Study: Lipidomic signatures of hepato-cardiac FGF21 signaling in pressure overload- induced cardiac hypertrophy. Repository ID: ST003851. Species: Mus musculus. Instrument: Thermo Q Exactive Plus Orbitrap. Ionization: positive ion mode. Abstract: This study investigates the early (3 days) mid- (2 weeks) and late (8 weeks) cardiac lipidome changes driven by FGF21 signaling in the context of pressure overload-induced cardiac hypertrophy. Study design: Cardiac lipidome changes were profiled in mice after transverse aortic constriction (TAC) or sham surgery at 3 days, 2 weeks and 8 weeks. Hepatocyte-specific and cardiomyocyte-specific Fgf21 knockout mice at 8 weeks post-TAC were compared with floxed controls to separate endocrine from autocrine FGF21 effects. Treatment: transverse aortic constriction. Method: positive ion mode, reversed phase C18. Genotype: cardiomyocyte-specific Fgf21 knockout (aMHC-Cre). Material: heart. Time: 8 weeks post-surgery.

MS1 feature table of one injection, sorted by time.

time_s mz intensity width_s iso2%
142 340.3937 4.2e5 19 -
142 172.1527 3.4e5 23 -
143 279.1815 3.7e5 36 -
145 162.1119 5.6e5 61 -
147 163.1079 3.0e5 15 -
149 157.0973 3.6e5 34 -
157 233.1286 4.0e5 57 -
157 209.2014 3.6e5 96 -
157 221.2014 3.0e5 15 -
159 249.2154 3.9e5 22 -
159 880.6217 3.6e5 15 -
159 280.2382 3.1e5 15 -
164 265.2101 5.3e5 59 -
164 252.1787 4.6e5 139 -
164 265.1660 3.8e5 23 -
166 258.1813 1.2e6 133 -
166 222.1678 8.1e5 15 -
166 216.1708 7.5e5 59 -
166 181.1449 6.7e5 164 -
166 267.2292 6.3e5 38 -
166 230.1864 6.2e5 92 -
166 202.1188 6.1e5 203 -
166 239.1583 5.7e5 157 -
166 279.1816 5.7e5 41 -
166 285.1808 5.6e5 195 -
166 254.1499 5.6e5 203 -
166 170.1290 5.4e5 126 -
166 224.1869 5.4e5 103 -
166 321.2537 5.4e5 96 -
166 162.1028 5.1e5 85 -
166 307.2128 5.1e5 70 -
166 187.1079 4.8e5 100 -
166 307.2015 4.5e5 88 -
166 310.2125 4.4e5 21 -
166 285.3344 4.3e5 55 -
166 259.1654 4.2e5 19 -
166 264.1820 4.1e5 21 -
166 275.1754 3.9e5 74 -
168 268.2383 4.6e5 32 -
168 236.1397 3.8e5 47 -
177 157.0973 4.3e5 11 -
177 160.0970 3.7e5 15 -
183 183.1688 3.6e5 17 -
187 218.1543 4.9e5 73 -
187 749.5461 4.3e5 7 -
187 543.3835 4.0e5 28 -
189 307.2016 4.0e5 21 -
190 557.3991 6.3e5 212 -
190 705.5198 4.2e5 23 -
190 307.2128 4.2e5 13 -
190 189.1025 3.7e5 26 -
192 340.3938 6.0e5 101 -
192 162.1121 5.7e5 73 -
192 272.2121 3.8e5 15 -
194 163.1079 4.0e5 23 -
194 284.1969 3.8e5 13 -
194 221.2015 3.7e5 13 -
196 285.3344 4.1e5 36 -
196 157.0973 3.6e5 22 -
198 283.2380 4.7e5 116 -
198 304.2019 4.4e5 188 -
198 152.0708 4.3e5 15 -
198 661.4936 4.1e5 47 -
200 275.2118 5.9e5 265 -
200 321.2761 4.8e5 167 -
206 681.6513 8.9e5 81 -
206 262.1994 5.6e5 207 -
206 262.1550 4.5e5 75 -
206 817.7235 4.3e5 58 -
207 275.1754 5.7e5 34 -
207 317.2336 4.9e5 169 -
207 310.2125 4.3e5 26 -
207 162.1028 4.1e5 11 -
209 702.6235 5.5e5 67 -
211 617.4674 4.0e5 9 -
211 198.1967 3.7e5 13 -
213 202.1803 4.1e5 108 -
215 304.2999 9.0e5 49 -
215 236.2121 4.6e5 80 -
215 186.1279 4.6e5 101 -
215 193.0974 4.4e5 66 -
215 193.1612 3.9e5 20 -
217 816.7202 7.8e5 116 -
217 296.2331 6.1e5 293 -
217 253.2103 5.3e5 220 -
217 283.2015 5.3e5 271 -
217 836.5954 5.0e5 153 -
217 161.1156 5.0e5 335 -
217 269.1761 4.9e5 222 -
217 321.2537 4.6e5 25 -
217 187.1079 4.5e5 47 -
217 170.1371 3.9e5 47 -
217 543.3837 3.7e5 17 -
219 162.1121 6.0e5 67 -
219 307.2016 4.6e5 47 -
219 682.6549 4.1e5 34 -
219 319.2606 3.9e5 15 -
221 238.1074 5.2e5 307 -
221 265.1659 4.3e5 48 -
221 257.1496 4.0e5 32 -
